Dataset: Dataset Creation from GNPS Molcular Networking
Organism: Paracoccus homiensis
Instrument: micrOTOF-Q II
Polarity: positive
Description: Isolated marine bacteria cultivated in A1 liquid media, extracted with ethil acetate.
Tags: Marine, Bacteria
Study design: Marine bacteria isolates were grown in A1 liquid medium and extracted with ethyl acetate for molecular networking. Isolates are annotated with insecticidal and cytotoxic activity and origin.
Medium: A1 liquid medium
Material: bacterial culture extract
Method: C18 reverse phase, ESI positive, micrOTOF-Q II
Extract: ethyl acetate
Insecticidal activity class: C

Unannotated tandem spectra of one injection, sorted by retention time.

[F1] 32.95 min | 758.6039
Product m/z  I
117.086      2
257.236      1
274.180      1
291.201      1
301.264      3
302.226      1
309.190      1
311.333      1
345.292      1
367.247      1
477.415      1
479.819      1
495.383      2
535.419      1
543.497      1
755.540      1
756.633      1
758.595      100

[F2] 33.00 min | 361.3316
Product m/z  I
101.057      91
103.076      53
139.878      75
156.992      75
235.729      62
288.755      45
303.148      87
316.208      100
325.391      17

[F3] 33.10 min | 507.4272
Product m/z  I
116.986      58
130.153      38
150.997      47
269.280      48
283.189      52
298.211      43
321.175      53
359.343      39
377.182      37
395.246      47
424.178      38
427.228      69
429.389      43
437.142      39
463.148      39
463.408      100
493.390      51
493.470      53

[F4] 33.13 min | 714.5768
Product m/z  I
257.238      1
301.273      4
302.283      1
342.339      1
345.294      1
363.313      1
389.309      1
433.347      1
451.359      3
491.382      1
492.381      1
711.602      1
712.539      1
714.569      100

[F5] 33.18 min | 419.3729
Product m/z  I
97.108       96
107.072      64
109.027      80
133.083      84
256.264      93
289.288      69
302.100      56
311.128      93
345.876      49
347.309      84
359.174      100
377.268      36
387.451      47
402.310      71
417.306      69

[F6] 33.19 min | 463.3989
Product m/z  I
111.113      52
280.198      57
283.118      42
283.264      91
284.179      43
295.114      42
331.313      48
339.058      34
363.189      38
385.286      37
386.378      40
417.062      46
419.386      85
424.209      37
445.332      56
447.402      46
460.160      100
461.519      45

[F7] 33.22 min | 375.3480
Product m/z  I
136.113      43
276.244      43
280.206      40
280.928      14
296.705      13
297.229      43
316.311      52
323.176      60
336.273      73
342.068      54
343.204      44
351.143      52
355.252      24
373.152      100
373.298      59

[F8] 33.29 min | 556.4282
Product m/z  I
132.083      1
311.296      2
359.197      2
536.479      2
539.409      4
540.416      2
552.460      2
552.768      1
553.101      1
554.544      8
554.734      2
554.883      2
556.422      100

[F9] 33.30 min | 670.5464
Product m/z  I
117.096      1
273.183      1
279.185      2
301.276      10
302.278      3
353.218      1
355.299      1
363.297      1
389.250      1
407.342      2
447.341      2
448.364      1
465.390      1
487.333      1
503.330      1
505.331      1
619.423      1
670.546      100

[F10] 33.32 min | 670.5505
Product m/z  I
111.114      1
117.091      2
133.081      1
257.231      1
279.174      1
301.269      12
302.276      3
345.288      2
389.319      1
407.332      3
408.332      2
447.360      2
505.326      1
652.616      1
655.496      1
667.618      1
668.626      1
670.543      100

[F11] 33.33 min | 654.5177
Product m/z  I
283.262      39
284.266      8
311.293      100
312.298      25
443.372      3
637.484      25
638.490      5
639.495      5
654.511      59

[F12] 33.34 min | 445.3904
Product m/z  I
129.061      10
198.850      6
287.196      51
299.127      13
334.100      30
403.292      6
411.350      27
427.342      29
429.370      100
430.446      26
443.341      46

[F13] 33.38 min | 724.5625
Product m/z  I
109.101      5
117.090      4
302.211      4
309.277      100
310.276      13
313.289      3
337.306      5
339.323      4
357.763      3
383.358      7
459.271      7
707.525      5
709.547      32
710.542      11
721.462      4
722.593      9

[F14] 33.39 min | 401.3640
Product m/z  I
66.057       18
162.030      37
295.223      30
329.753      11
331.857      21
361.440      17
365.349      30
366.204      35
373.260      27
398.483      5
399.207      60
399.326      100
399.479      11

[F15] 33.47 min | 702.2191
Product m/z  I
281.053      16
285.008      25
297.080      16
299.063      42
300.061      12
355.069      41
356.068      17
359.027      17
371.098      100
372.099      40
373.093      21
429.089      46
430.090      16
431.088      11
445.120      50
446.121      26
447.116      14
700.555      11

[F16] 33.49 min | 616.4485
Product m/z  I
105.075      2
130.156      7
287.134      2
309.278      2
310.195      3
313.299      2
347.200      2
350.308      2
357.159      2
415.265      2
416.241      2
491.274      2
597.478      3
612.107      2
613.491      5
613.679      2
614.500      8
616.448      100

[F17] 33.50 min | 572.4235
Product m/z  I
287.145      1
311.295      1
371.230      2
570.482      2
572.424      100

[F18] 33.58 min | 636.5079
Product m/z  I
309.278      100
310.280      26
636.503      68

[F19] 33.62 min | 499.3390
Product m/z  I
105.087      4
106.030      3
275.085      30
331.146      16
332.149      5
335.283      3
338.272      3
348.261      3
371.170      3
375.204      3
377.199      3
387.197      6
442.314      4
443.269      100
444.270      27
480.397      4
496.495      5
497.377      14

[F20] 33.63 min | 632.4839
Product m/z  I
130.160      3
309.277      64
310.269      4
317.221      2
629.516      5
630.517      4
632.475      100

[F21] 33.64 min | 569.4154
Product m/z  I
133.121      9
134.086      8
283.261      100
284.268      51
291.219      16
309.204      16
311.301      30
312.291      31
353.216      22
363.317      8
371.213      23
550.434      11
551.446      37
552.444      18
563.367      16
566.469      23
566.601      17
567.582      20

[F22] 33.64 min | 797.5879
Product m/z  I
111.139      50
292.724      77
300.728      47
302.707      57
309.208      45
315.730      44
317.212      56
317.707      46
322.234      50
336.748      68
343.745      56
346.725      52
358.761      65
359.253      100
389.277      63
397.259      44
402.787      70
505.326      50

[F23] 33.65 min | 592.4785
Product m/z  I
309.277      100
310.283      23
311.286      4
592.476      26

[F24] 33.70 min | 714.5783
Product m/z  I
117.096      2
264.213      3
283.283      4
285.284      3
291.202      3
306.743      2
329.278      3
330.305      3
332.315      2
341.333      3
349.257      2
369.376      2
457.415      2
697.531      4
699.511      3
711.644      2
712.541      5
714.569      100

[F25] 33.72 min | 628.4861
Product m/z  I
130.158      56
131.162      7
301.269      9
345.293      4
363.306      5
403.337      8
626.518      100

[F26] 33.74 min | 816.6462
Product m/z  I
115.072      30
117.090      57
133.082      37
276.712      32
300.253      31
311.322      82
315.701      30
342.334      35
343.763      63
350.751      55
369.374      100
392.292      28
414.264      30
426.745      35
427.414      67
462.835      39
482.831      34
736.477      66

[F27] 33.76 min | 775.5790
Product m/z  I
133.090      22
265.855      19
291.225      40
292.718      97
293.207      26
311.319      38
314.747      22
317.198      29
337.245      28
340.230      29
341.335      100
342.338      26
389.231      28
389.775      20
464.252      20
507.278      21
648.405      36
711.413      21

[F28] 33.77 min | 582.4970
Product m/z  I
111.079      4
130.160      7
257.135      4
257.237      6
299.301      7
301.277      39
302.280      14
319.690      4
353.231      4
359.318      13
371.218      9
436.025      5
521.269      4
565.469      8
566.444      4
579.641      6
580.563      22
582.494      100

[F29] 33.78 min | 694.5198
Product m/z  I
282.699      48
300.225      44
309.270      61
311.286      76
312.287      41
327.261      38
337.737      39
341.345      64
357.867      41
371.176      41
374.972      39
387.235      49
465.354      41
563.366      61
679.446      46
691.461      96
692.487      93
692.588      100

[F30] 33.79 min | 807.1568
Product m/z  I
117.084      45
130.152      19
283.298      46
284.299      21
285.279      33
297.921      20
298.231      20
309.213      18
327.260      31
327.747      31
341.338      100
342.341      28
343.351      30
353.329      18
369.368      46
385.294      21
399.386      54
414.318      19
